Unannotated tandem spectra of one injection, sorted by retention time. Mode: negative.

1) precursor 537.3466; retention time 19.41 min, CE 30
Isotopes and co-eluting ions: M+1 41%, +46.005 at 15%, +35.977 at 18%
    59.0139,999
    61.9881,506
    71.9334,280
    149.8984,297
    167.8494,303
    236.7677,300
    477.3261,583
    523.8115,300

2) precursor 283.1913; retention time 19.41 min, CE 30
    201.0260,999

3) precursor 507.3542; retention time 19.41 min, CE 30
    59.0137,999
    61.9884,537
    130.0507,340
    490.7803,299

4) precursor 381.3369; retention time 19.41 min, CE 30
    61.9884,307
    121.0294,356
    212.9294,368
    217.0036,602
    277.9296,257
    381.3394,999

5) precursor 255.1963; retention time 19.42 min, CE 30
    173.0446,132
    255.1986,999

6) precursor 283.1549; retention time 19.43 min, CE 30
    283.1974,15
    283.2641,999

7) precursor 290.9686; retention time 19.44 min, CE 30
    59.0138,320
    61.9882,999
    127.0016,163
    127.8427,90
    171.9627,92

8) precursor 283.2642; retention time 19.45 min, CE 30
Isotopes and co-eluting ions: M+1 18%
    201.0253,6
    283.2642,999

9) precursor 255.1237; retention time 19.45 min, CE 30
    173.0453,999

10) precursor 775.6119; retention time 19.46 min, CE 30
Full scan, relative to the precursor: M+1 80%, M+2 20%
    207.3035,133
    476.1183,118
    715.5905,999
    716.5947,188

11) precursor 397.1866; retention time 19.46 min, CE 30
    57.9776,917
    59.0135,933
    61.9883,999

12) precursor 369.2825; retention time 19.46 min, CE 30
    59.0140,390
    69.5174,183
    99.0086,198
    226.4666,173
    288.4600,179
    369.2842,999

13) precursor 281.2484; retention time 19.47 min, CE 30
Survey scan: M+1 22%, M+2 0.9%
    116.9723,12
    281.2485,999

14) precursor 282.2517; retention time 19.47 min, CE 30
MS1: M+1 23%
    60.8867,57
    95.8664,55
    104.9498,61
    201.0257,103
    282.2518,999

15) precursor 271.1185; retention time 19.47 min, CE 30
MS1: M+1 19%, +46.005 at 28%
    59.0140,526
    70.9720,301
    75.8739,273
    87.0087,368
    151.8843,283
    163.2092,274
    213.1147,278
    220.1402,292
    227.1286,373
    229.9299,491
    271.1205,999

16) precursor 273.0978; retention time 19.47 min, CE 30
    59.0139,999
    87.0088,678
    99.0450,354
    213.0775,824
    255.1268,403
    273.1002,710

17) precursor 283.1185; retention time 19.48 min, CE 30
    201.0255,999

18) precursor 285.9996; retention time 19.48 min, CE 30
    59.0138,999
    122.0324,141
    177.0133,139

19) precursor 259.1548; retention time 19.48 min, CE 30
    59.0138,714
    87.0084,999
    99.0450,368
    118.0044,189
    259.1538,409

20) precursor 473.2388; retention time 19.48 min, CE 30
    59.0139,999
    87.0090,314
    143.0719,282
    152.1267,310
    183.0623,280

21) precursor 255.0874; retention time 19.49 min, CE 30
    87.0091,999
    255.0878,951

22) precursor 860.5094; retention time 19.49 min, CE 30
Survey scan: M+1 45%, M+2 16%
    110.5698,898
    119.1625,831
    199.3955,999
    261.4326,884
    387.5419,944
    399.0439,869

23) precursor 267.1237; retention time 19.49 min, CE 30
    166.6462,999

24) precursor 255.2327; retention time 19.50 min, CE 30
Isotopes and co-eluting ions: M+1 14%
    173.0450,8
    255.2326,999

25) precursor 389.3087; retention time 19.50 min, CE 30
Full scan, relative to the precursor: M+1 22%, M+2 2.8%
    59.0138,999
    98.0558,16
    363.0381,15
    369.2842,24

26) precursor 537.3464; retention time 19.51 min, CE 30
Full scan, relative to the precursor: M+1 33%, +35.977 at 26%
    59.0140,789
    138.8895,340
    268.1935,338
    368.7008,363
    477.3285,999

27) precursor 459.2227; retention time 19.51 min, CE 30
    57.0349,473
    59.0138,999
    127.9880,319
    194.0140,360
    240.2971,358
    459.2290,799

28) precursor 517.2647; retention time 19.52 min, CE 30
    59.0140,999
    120.8593,455
    123.1304,565
    260.2531,463

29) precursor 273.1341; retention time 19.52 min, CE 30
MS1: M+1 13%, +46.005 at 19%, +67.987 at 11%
    59.0138,766
    81.9305,212
    87.0088,380
    151.8626,214
    213.0782,652
    226.7525,207
    240.8691,209
    273.1363,999

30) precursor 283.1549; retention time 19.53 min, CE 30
    201.0247,999
    283.1569,845

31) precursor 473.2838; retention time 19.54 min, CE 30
    59.0138,413
    114.9772,135
    214.8630,97
    355.8973,98
    401.7382,105
    473.2831,999

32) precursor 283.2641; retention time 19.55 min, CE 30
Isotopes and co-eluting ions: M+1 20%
    201.0247,6
    283.2642,999

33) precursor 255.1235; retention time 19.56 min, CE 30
    173.0455,999
    255.1237,783

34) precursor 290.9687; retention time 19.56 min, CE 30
    59.0139,298
    61.9882,999
    117.0642,94
    162.9997,95

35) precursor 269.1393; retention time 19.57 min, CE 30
    100.8627,999

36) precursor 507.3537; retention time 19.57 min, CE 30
    59.0139,999
    61.9883,584
    157.8198,258
    160.8617,257

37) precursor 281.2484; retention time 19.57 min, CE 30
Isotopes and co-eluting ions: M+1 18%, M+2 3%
    116.9724,9
    281.2485,999

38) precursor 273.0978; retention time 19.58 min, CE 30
    59.0139,999
    87.0087,370
    213.0765,596
    273.1003,510

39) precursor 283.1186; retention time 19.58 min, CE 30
    201.0258,999

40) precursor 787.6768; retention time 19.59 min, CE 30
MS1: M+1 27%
    170.6398,905
    184.6206,993
    244.2948,964
    388.0222,999

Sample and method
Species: Caenorhabditis elegans
MS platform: Thermo Orbitrap ID-X Tribrid
Preparation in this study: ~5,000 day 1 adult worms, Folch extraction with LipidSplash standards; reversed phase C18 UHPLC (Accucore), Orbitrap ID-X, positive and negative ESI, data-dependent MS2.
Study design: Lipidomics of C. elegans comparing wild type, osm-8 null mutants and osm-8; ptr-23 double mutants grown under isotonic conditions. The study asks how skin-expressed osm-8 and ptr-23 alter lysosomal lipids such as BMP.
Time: day 1 adult
Method: negative mode lipidomics, C18
Medium: NGM plates with OP50, 51 mM NaCl
Genotype: osm-8(dr170) mutant
Material: whole worms (day 1 adults)
Data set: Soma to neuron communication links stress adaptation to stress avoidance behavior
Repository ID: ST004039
